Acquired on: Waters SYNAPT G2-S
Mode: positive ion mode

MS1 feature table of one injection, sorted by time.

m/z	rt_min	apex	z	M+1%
540.4438	19.52	5.0e2	-	-
370.3868	19.52	4.8e2	-	-
431.0897	19.58	1.0e3	-	-
250.1909	19.58	9.1e2	-	-
388.2519	19.58	7.7e2	-	-
298.3463	19.58	7.0e2	-	-
193.0349	19.58	6.9e2	-	-
487.5004	19.58	6.7e2	-	-
520.1362	19.58	6.7e2	-	-
454.6040	19.58	6.7e2	-	-
570.5950	19.58	6.5e2	-	-
299.1610	19.58	5.6e2	-	-
110.0714	19.58	5.5e2	-	-
256.2626	19.58	4.3e2	-	-
320.7156	19.66	1.1e3	-	-
782.1467	19.66	9.3e2	-	-
429.2377	19.66	9.1e2	-	-
608.3950	19.66	5.6e2	-	-
551.3264	19.66	5.2e2	-	-
490.0529	19.66	5.1e2	-	-
335.1245	19.66	4.9e2	-	-
837.6076	19.66	4.7e2	-	-
118.0651	19.66	4.3e2	-	-
270.2176	19.72	8.7e2	-	-
351.0993	19.72	6.8e2	-	-
668.6106	19.72	6.1e2	-	-
188.1282	19.72	5.8e2	-	-
835.5898	19.72	5.6e2	-	-
399.3575	19.72	4.6e2	-	-
690.1972	19.72	4.4e2	-	-
347.3140	19.78	7.9e2	-	-
213.8464	19.78	6.0e2	-	-
297.0464	19.78	5.2e2	-	-
614.4825	19.78	5.0e2	-	-
688.5233	19.78	4.6e2	-	-
214.1559	19.78	4.3e2	-	-
728.5906	19.78	3.4e2	-	-
706.1314	19.86	1.8e3	-	-
417.0365	19.86	9.4e2	-	-
577.3679	19.86	7.4e2	-	-
290.1743	19.86	6.2e2	-	-
271.1521	19.86	5.8e2	-	-
709.4464	19.86	4.9e2	-	-
457.3006	19.86	4.7e2	-	-
500.1537	19.86	4.1e2	-	-
228.2320	19.86	3.4e2	-	-
632.1119	19.92	7.0e2	-	-
322.7131	19.92	6.6e2	-	-
311.2068	19.92	6.5e2	-	-
468.5795	19.92	5.8e2	-	-
732.5397	19.92	5.5e2	-	-
549.4875	19.92	5.5e2	-	-
801.6372	19.92	5.4e2	-	-
186.1853	19.92	5.1e2	-	-
410.1859	19.92	5.1e2	-	-
367.1565	19.92	4.9e2	-	-
759.5554	19.92	4.4e2	-	-
517.3501	19.92	3.5e2	-	-
841.6578	20.00	8.2e2	-	-
702.4116	20.00	6.1e2	-	-
701.4172	20.00	5.5e2	-	-
351.1394	20.00	4.3e2	-	-
120.1017	20.00	4.2e2	-	-
366.4082	20.00	3.5e2	-	-
689.1957	20.06	1.1e3	-	-
144.1020	20.06	7.8e2	-	-
315.1782	20.06	6.1e2	-	-
813.6094	20.06	5.8e2	-	-
365.2769	20.06	5.0e2	-	-
753.4721	20.06	4.6e2	-	-
575.5002	20.06	4.0e2	-	-
487.5058	20.14	1.4e3	-	-
522.5897	20.14	9.4e2	-	-
631.1163	20.14	8.5e2	-	-
432.2799	20.14	8.1e2	-	-
318.7189	20.14	7.9e2	-	-
708.1278	20.14	7.8e2	-	-
665.4227	20.14	6.3e2	-	-
526.4278	20.14	5.1e2	-	-
552.6293	20.14	4.9e2	-	-
808.7346	20.14	4.5e2	-	-
291.9938	20.14	3.6e2	-	-
556.4400	20.20	8.7e2	-	-
246.7842	20.20	6.3e2	-	-
615.1790	20.20	5.8e2	-	-
119.0883	20.20	5.4e2	-	-
789.6411	20.20	5.2e2	-	-
305.1849	20.20	4.4e2	-	-
129.1025	20.26	8.2e2	-	-
787.6118	20.26	7.4e2	-	-
452.6068	20.26	6.2e2	-	-
740.4637	20.26	6.1e2	-	-
519.1334	20.26	5.7e2	-	-
703.4212	20.26	4.1e2	-	-
347.7344	20.26	3.6e2	-	-
476.3016	20.34	7.4e2	-	-
470.5774	20.34	7.3e2	-	-
848.7614	20.34	4.7e2	-	-
327.3807	20.40	1.1e3	-	-
331.1524	20.40	4.9e2	-	-
367.1496	20.40	4.5e2	-	-
409.2812	20.48	1.2e3	-	-
262.7577	20.48	8.0e2	-	-
182.1712	20.48	7.1e2	-	-
281.0992	20.48	5.3e2	-	-
181.1335	20.48	5.0e2	-	-
297.2187	20.48	4.7e2	-	-
566.6182	20.48	4.7e2	-	-
284.2936	20.48	4.7e2	-	-
549.4830	20.48	4.1e2	-	-
437.2356	20.48	3.6e2	-	-
483.2187	20.54	6.3e2	-	-
816.6537	20.54	5.7e2	-	-
830.6760	20.54	5.1e2	-	-
338.6864	20.54	4.9e2	-	-
796.7359	20.54	4.7e2	-	-
456.6013	20.54	4.2e2	-	-
116.8911	20.54	4.2e2	-	-
685.4382	20.54	4.2e2	-	-
292.1903	20.54	4.1e2	-	-
403.3617	20.54	3.5e2	-	-
104.1072	20.62	2.0e3	-	-
252.1688	20.62	8.7e2	-	-
717.3648	20.62	7.4e2	-	-
839.6266	20.62	5.9e2	-	-
537.4867	20.62	5.4e2	-	-
679.4429	20.62	4.6e2	-	-
335.1688	20.62	4.3e2	-	-
687.4466	20.62	3.4e2	-	-
817.6741	20.68	6.4e2	-	-
260.7605	20.68	5.5e2	-	-
468.3885	20.68	5.2e2	-	-
162.8997	20.68	4.7e2	-	-
252.1721	20.74	7.7e2	-	-
325.3272	20.74	6.8e2	-	-
710.1968	20.74	6.2e2	-	-
665.4223	20.74	6.0e2	-	-
516.5389	20.74	5.3e2	-	-
340.3928	20.74	4.9e2	-	-
170.1314	20.82	9.2e2	-	-
427.3890	20.82	7.7e2	-	-
374.3378	20.82	7.5e2	-	-
786.5966	20.82	6.9e2	-	-
334.6935	20.82	5.9e2	-	-
543.1338	20.82	5.5e2	-	-
753.4718	20.82	5.3e2	-	-
308.2343	20.82	4.7e2	-	-
165.1384	20.82	4.6e2	-	-
793.5417	20.82	4.5e2	-	-
325.2082	20.82	4.4e2	-	-
431.3892	20.82	3.6e2	-	-
567.3256	20.88	9.0e2	-	-
523.5987	20.88	8.4e2	-	-
591.3794	20.88	5.4e2	-	-
399.3577	20.88	5.3e2	-	-
699.4047	20.88	3.5e2	-	-
655.3809	20.88	3.3e2	-	-
750.5542	20.96	1.1e3	-	-
673.3358	20.96	7.3e2	-	-
244.7865	20.96	6.6e2	-	-
459.3097	20.96	6.2e2	-	-
635.4039	20.96	3.7e2	-	-
538.1700	21.02	9.2e2	-	-
753.2370	21.02	9.0e2	-	-
750.5646	21.02	8.6e2	-	-
788.5930	21.02	7.0e2	-	-
367.1578	21.02	5.9e2	-	-
737.4795	21.02	5.1e2	-	-
179.0355	21.02	5.0e2	-	-
705.4908	21.02	4.7e2	-	-
270.2174	21.02	3.7e2	-	-
723.5117	21.10	1.3e3	-	-
454.6020	21.10	5.5e2	-	-
605.3921	21.10	5.5e2	-	-
452.6049	21.10	5.2e2	-	-
213.2415	21.10	4.0e2	-	-
264.7553	21.10	3.5e2	-	-
703.4964	21.16	7.6e2	-	-
439.1892	21.16	6.8e2	-	-
805.4182	21.16	6.7e2	-	-
649.4211	21.16	4.0e2	-	-
479.6236	21.16	3.4e2	-	-
465.3460	21.22	9.0e2	-	-
327.3845	21.22	7.7e2	-	-
366.1592	21.22	7.7e2	-	-
848.7721	21.22	4.7e2	-	-
445.2898	21.30	8.7e2	-	-
213.8473	21.30	6.0e2	-	-
556.4391	21.30	5.6e2	-	-
577.5167	21.30	5.3e2	-	-
498.2369	21.30	5.1e2	-	-
678.4759	21.30	4.8e2	-	-
753.4746	21.30	4.6e2	-	-
801.6143	21.30	4.6e2	-	-
509.3616	21.30	4.4e2	-	-
162.1121	21.30	4.4e2	-	-
500.1539	21.30	4.1e2	-	-
762.2241	21.36	1.9e3	-	-
837.6025	21.36	8.0e2	-	-
489.0546	21.36	7.4e2	-	-
